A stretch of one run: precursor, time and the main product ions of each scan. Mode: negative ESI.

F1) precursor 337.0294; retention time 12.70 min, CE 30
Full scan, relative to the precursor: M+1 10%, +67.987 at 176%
tall | 213.014 232.982 248.996 256.983 266.988 276.987 296.997 316.978
medium | 108.989 193.008 198.980 204.988 210.999 220.983 228.990 231.005 236.997 252.990 268.985 277.992 292.984 298.977

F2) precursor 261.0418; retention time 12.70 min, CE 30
tall | 129.020 130.017 131.012 218.031
medium | 217.036 243.031 244.029 261.043

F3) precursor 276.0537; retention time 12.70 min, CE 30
tall | 130.017 131.012 144.031 145.028
medium | 129.020 158.986 192.987 231.052 232.047 233.043 244.025 254.986 258.041 276.055

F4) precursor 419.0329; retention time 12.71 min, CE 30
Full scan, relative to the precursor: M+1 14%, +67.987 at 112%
tall | 248.996 255.006 266.988 275.010 294.982 314.984
medium | 180.148 228.990 234.999 286.993 298.992 334.994 338.990 350.985 378.981

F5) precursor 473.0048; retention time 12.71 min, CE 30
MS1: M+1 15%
tall | 134.023 328.981 348.990
medium | 84.903 298.992 309.015 326.159 368.994 430.343

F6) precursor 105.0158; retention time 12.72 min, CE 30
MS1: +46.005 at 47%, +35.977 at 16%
tall | 62.469 62.869 69.639 71.688 84.545 94.568 102.135

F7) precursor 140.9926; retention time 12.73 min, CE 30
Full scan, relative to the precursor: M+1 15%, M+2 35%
tall | 60.695 61.455 135.859

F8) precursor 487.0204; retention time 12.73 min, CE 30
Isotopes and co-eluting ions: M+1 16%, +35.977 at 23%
tall | 302.988 322.992 342.998
medium | 54.896 70.004 180.228 219.005 316.982 323.996 363.004 452.667 480.717

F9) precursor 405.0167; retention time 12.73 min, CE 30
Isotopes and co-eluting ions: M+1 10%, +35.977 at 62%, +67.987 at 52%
tall | 240.988 254.986 260.995 281.002
medium | 166.984 234.907 256.983 278.984 301.008 304.984 312.832 316.987 324.988 344.994 384.993
short | 78.937

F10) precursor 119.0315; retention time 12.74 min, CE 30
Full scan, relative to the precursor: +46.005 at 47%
tall | 65.903 68.460 97.233

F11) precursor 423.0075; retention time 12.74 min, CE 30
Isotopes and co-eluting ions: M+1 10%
tall | 278.984 298.991 319.000
medium | 248.996 302.984 342.979 362.985
short | 112.985 316.982 322.981

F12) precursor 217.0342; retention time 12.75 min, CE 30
tall | 217.033
medium | 86.009 87.005 172.027
short | 71.981 85.013 106.948 112.915 130.017 144.031 152.994 171.030 176.995 197.003 199.024 200.019

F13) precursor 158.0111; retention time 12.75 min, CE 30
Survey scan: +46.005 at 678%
tall | 130.017 131.012 158.011
medium | 102.987 113.059 114.987 129.020
short | 86.993 97.064

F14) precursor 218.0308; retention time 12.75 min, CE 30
tall | 218.031
medium | 87.005
short | 86.008 131.012 144.031 145.028 172.027 173.025 198.998 200.020 201.016

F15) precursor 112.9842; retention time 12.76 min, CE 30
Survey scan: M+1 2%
tall | 68.994
short | 70.979 112.984

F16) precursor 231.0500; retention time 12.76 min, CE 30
tall | 231.052
medium | 99.924 115.919 190.991 210.999
short | 86.009 87.005 101.021 116.927 143.951 166.994 170.986 182.986 185.925 187.871 216.114

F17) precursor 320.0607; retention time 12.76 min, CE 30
tall | 70.067 131.012 174.024 175.018 188.039 189.036 209.154 214.991 216.987 232.983 236.993 238.992 240.988 254.987 259.000 260.999 278.982 288.034 298.992 301.052 302.050 303.049

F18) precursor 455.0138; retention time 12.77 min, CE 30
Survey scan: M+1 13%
tall | 290.987 310.993 331.001
medium | 223.884 254.987 257.261 281.006 291.987 307.097 317.883 334.977 354.985 374.989
short | 136.088

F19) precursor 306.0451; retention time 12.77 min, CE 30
tall | 174.024 175.019 266.987 288.033 289.033
medium | 130.017 131.012 173.027 216.987 244.029 244.982 246.999 262.039 263.036 264.990 287.039
short | 261.044

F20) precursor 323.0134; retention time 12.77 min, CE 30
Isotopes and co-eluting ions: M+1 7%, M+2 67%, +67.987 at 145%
tall | 198.999 216.988 219.006 254.986 282.979 302.985
medium | 63.090 70.944 78.957 143.054 178.990 192.990 214.991 232.986 234.999 236.993 239.013 242.988 262.991

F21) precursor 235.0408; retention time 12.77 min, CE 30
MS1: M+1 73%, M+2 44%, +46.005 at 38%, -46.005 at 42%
tall | 103.000 189.036 214.994 217.033 218.031
medium | 87.924 89.004 102.003 103.919 104.020 131.012 146.937 151.000 158.011 159.007 166.994 171.007 174.022 175.019 188.039 191.014 194.986

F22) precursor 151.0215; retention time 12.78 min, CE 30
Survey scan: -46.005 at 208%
tall | 105.016
medium | 104.019 130.017 131.012

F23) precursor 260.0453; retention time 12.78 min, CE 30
tall | 129.020 130.015 131.012 217.033
medium | 216.038 218.031 242.034 243.031 260.046
short | 128.023

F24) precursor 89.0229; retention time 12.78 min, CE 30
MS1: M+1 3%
tall | 89.023
medium | 70.176 71.013
short | 75.929

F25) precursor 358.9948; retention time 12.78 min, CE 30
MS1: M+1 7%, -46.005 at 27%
tall | 254.986 278.986
medium | 168.989 209.154 232.982 250.994 274.992 290.987 295.001 298.992 314.032 318.982 338.990 358.997
short | 315.032 317.985

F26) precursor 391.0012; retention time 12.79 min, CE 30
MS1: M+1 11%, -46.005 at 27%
tall | 266.988 286.993
medium | 216.990 264.988 290.987 307.000 310.993 330.983 350.991
short | 267.988 370.992

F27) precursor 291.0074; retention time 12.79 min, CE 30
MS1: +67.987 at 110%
tall | 130.016 131.012 145.028 186.997 204.989 207.004 250.994 270.977
medium | 72.101 129.018 144.031 154.992 210.982 216.039 217.033 230.988 240.988 243.027 244.026 245.027 246.027 261.044

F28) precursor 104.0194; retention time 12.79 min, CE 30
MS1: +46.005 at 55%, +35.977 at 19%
tall | 69.888 74.426 80.979

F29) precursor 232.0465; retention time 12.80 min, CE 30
tall | 232.047
medium | 87.005
short | 86.009 93.033 99.925 101.021 102.003 103.000 115.919 116.995 143.951 144.923 163.142 187.043 187.871 190.992 192.990 204.988 210.999 212.996 214.035 218.925

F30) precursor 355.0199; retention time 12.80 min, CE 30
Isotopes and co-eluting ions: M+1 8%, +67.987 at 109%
tall | 204.988 211.000 231.004 251.009 266.987 274.996 294.978 314.986
medium | 190.994 192.990 216.987 220.983 228.990 242.988 244.983 246.999 248.996 254.987 264.992 270.980 312.036 335.000

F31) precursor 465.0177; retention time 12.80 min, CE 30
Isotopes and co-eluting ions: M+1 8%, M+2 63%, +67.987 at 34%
tall | 69.916 272.996 281.020 300.993 320.998 341.005
medium | 51.045 55.972 154.829 173.968 261.016 293.003

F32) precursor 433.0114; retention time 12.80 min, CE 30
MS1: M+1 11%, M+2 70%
tall | 249.015 268.985 288.991 308.998 328.981
medium | 55.912 111.005 192.990 229.007 240.988 243.006 253.874 281.002 306.985 308.192 352.983 372.979

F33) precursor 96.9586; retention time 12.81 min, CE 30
tall | 78.957 96.958
short | 79.956

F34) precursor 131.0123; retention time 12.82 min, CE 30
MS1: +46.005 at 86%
tall | 50.403 61.903 66.346 79.733 86.439 98.144 131.012

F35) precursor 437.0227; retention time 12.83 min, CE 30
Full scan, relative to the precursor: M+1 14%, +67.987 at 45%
tall | 266.988 272.996 293.003 313.011
medium | 170.145 252.990 268.985 288.991 291.992 304.984 316.982 332.979 336.992 337.997 356.986 377.002 384.378 428.015

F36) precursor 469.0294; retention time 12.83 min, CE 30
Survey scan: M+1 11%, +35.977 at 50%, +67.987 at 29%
tall | 284.998 305.000 325.012
medium | 68.091 70.882 112.984 278.984 286.000 316.982 344.976 348.991 368.994 402.040

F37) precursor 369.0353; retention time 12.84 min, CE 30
tall | 205.008 225.014 244.983 264.989 268.981 284.998 288.989 308.994 328.978 348.991
medium | 91.120 126.085 216.987 248.996 282.978

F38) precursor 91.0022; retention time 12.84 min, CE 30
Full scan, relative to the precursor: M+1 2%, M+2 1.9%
tall | 71.256 82.372

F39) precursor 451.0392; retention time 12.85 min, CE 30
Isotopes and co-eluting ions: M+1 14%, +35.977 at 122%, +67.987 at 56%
tall | 267.005 287.012 306.980 326.985
medium | 107.949 219.785 260.996 265.772 278.984 281.002 298.992 324.994 346.990

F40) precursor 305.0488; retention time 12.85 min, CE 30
tall | 173.027 174.024 175.019 244.983 264.991 287.039 288.033
medium | 130.017 131.012 216.987 220.983 243.031 244.026 261.043 262.038 284.998 286.041
short | 154.992

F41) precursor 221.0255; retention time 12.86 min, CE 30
tall | 174.024 175.019
medium | 89.004 103.919 113.001 131.012 145.028 154.992 176.018 185.874 200.997 221.027
short | 87.924 191.017

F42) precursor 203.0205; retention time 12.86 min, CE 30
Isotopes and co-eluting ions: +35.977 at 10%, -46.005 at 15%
tall | 157.015 158.011
medium | 129.020 130.017

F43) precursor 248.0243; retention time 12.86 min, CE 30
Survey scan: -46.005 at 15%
tall | 174.024 175.019 201.021 202.020 203.015 217.034 218.031 219.026 228.990
medium | 103.000 112.985 117.015 130.016 131.012 156.012 173.027 178.993 180.990 206.987 220.030 221.027 226.994

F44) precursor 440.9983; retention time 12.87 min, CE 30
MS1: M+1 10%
tall | 316.981
medium | 252.990 257.003 266.988 277.010 288.991 336.991 340.982 360.992
short | 106.948 226.843

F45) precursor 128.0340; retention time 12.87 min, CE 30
tall | 65.986 68.095 71.067 103.135

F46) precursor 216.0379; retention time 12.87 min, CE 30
tall | 216.039
medium | 86.008 171.031 199.022
short | 60.026 67.980 85.013 87.005 95.998 130.065 143.035 152.996 176.995 194.986 197.003 198.027

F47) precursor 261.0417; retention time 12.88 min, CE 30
tall | 130.015 131.012 218.031
medium | 129.020 217.033 243.031 244.026 261.043

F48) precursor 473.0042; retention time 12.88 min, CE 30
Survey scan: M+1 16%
tall | 328.981 348.989
medium | 134.023 149.070 232.982 298.987 368.994 388.993

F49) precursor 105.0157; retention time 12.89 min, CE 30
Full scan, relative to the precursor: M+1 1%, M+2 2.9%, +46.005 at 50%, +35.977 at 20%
tall | 56.774 70.697 71.670 78.459 96.256

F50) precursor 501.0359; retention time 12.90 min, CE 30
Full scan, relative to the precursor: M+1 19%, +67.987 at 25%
tall | 290.987 296.997 317.003 337.010 356.979
medium | 69.930 112.863 127.952 318.007 328.981

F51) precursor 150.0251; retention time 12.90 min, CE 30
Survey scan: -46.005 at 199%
tall | 104.020 105.016 131.012
medium | 130.016
short | 77.950 78.999

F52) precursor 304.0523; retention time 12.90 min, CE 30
tall | 173.027 174.024 244.982 264.992 286.041 287.039
medium | 130.015 154.992 172.030 175.018 181.008 214.991 216.990 219.005 220.983 223.000 224.997 243.031 258.042 261.040 282.982 284.998

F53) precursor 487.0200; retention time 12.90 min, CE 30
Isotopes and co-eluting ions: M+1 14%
tall | 302.984 322.992 342.999
medium | 88.070 98.939 119.963 140.078 242.174 243.178 244.044 293.003 305.151 316.982 323.996 358.997 363.004 366.986 449.269 472.877
short | 153.876 154.184

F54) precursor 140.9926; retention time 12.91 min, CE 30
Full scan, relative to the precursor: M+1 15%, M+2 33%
tall | 53.439 64.773 70.831 71.236 102.283 115.883 127.925

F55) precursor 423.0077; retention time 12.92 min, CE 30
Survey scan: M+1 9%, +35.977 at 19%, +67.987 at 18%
tall | 278.984 298.992
medium | 70.004 248.996 302.989 318.998 342.979 362.991
short | 286.993 322.981 341.993

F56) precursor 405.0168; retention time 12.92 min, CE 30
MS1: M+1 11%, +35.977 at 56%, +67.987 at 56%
tall | 254.986 260.996 281.002
medium | 162.838 204.991 240.988 266.984 278.984 284.975 296.996 301.008 304.984 316.982 324.988 344.976 364.987 384.993
short | 72.890 92.994 142.904 145.072

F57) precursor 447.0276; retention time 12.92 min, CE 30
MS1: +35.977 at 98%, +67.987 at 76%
tall | 262.991 278.989 283.001 298.992 303.009 322.992 326.987 366.979
medium | 56.980 59.898 74.049 112.984 274.254 318.983 342.997 346.978 360.784

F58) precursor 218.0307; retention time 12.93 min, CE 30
tall | 218.031
medium | 87.005
short | 86.009 130.015 131.012 144.032 145.028 171.030 172.027 173.025 198.998 200.019 201.016

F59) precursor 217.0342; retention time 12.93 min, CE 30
tall | 217.033
medium | 86.008 87.005 172.027
short | 71.982 85.013 130.017 144.031 152.996 171.030 199.022 200.019

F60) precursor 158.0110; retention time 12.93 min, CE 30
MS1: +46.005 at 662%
tall | 130.015 131.012 158.011
medium | 92.995 102.987 114.987 129.020
short | 68.994 86.992 113.059

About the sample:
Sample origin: Homo sapiens
Acquired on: Agilent 6545 QTOF
Preparation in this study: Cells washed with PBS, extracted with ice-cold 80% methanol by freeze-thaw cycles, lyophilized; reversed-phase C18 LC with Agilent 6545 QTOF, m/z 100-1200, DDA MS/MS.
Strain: MDA-MB-231
Extract: 80% methanol
Genotype: control (empty vector)
Material: breast cancer cells
Run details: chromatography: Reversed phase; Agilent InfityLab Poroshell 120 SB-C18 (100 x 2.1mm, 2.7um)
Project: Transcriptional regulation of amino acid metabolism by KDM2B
